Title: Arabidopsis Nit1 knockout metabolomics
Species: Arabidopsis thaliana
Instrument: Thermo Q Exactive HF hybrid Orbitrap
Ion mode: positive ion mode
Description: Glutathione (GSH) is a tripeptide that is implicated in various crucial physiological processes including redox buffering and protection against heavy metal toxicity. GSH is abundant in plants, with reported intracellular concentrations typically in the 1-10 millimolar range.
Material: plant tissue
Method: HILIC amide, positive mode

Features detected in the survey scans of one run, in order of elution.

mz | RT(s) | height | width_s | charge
123.1169 | 72 | 1.3e6 | 1 | -
218.1212 | 73 | 1.0e6 | 2 | -
221.0922 | 73 | 5.4e6 | 2 | 1
191.1214 | 73 | 5.1e6 | 4 | -
145.1203 | 73 | 1.3e6 | 2 | -
117.0369 | 73 | 1.1e6 | 3 | -
571.4289 | 73 | 1.1e6 | 2 | -
219.1050 | 73 | 1.0e6 | 2 | -
63.9982 | 73 | 2.4e6 | 3 | -
85.0107 | 73 | 1.9e6 | 2 | -
65.0059 | 73 | 1.6e6 | 2 | -
81.0336 | 73 | 1.5e6 | 3 | -
143.9518 | 73 | 1.3e6 | 2 | -
148.2219 | 73 | 1.1e6 | 2 | -
147.0605 | 74 | 4.0e6 | 3 | -
82.0651 | 74 | 2.7e6 | 3 | -
146.5494 | 74 | 2.3e6 | 2 | -
145.5798 | 74 | 2.2e6 | 2 | -
245.1319 | 74 | 1.5e6 | 2 | -
75.0264 | 74 | 1.4e6 | 3 | -
149.0743 | 75 | 4.5e6 | 3 | -
210.0619 | 75 | 9.7e5 | 2 | -
160.0758 | 75 | 4.8e6 | 1 | 1
130.0653 | 75 | 2.2e6 | 2 | 1
214.0851 | 75 | 1.3e6 | 4 | -
152.1282 | 76 | 4.4e6 | 2 | 1
135.1016 | 76 | 3.9e6 | 2 | -
157.0836 | 76 | 2.0e6 | 2 | -
117.0911 | 76 | 1.7e6 | 2 | -
792.5625 | 76 | 2.2e6 | 3 | 1
178.0357 | 77 | 1.5e6 | 9 | -
282.1468 | 77 | 9.2e5 | 2 | -
149.0631 | 77 | 4.6e6 | 2 | 1
144.9824 | 77 | 2.8e6 | 4 | -
585.4517 | 77 | 2.4e6 | 2 | 1
785.4603 | 77 | 2.0e6 | 2 | 1
637.4686 | 77 | 1.3e6 | 2 | 2
116.0707 | 77 | 1.2e6 | 3 | -
769.4867 | 77 | 1.0e6 | 2 | 1
139.0867 | 78 | 1.3e6 | 3 | -
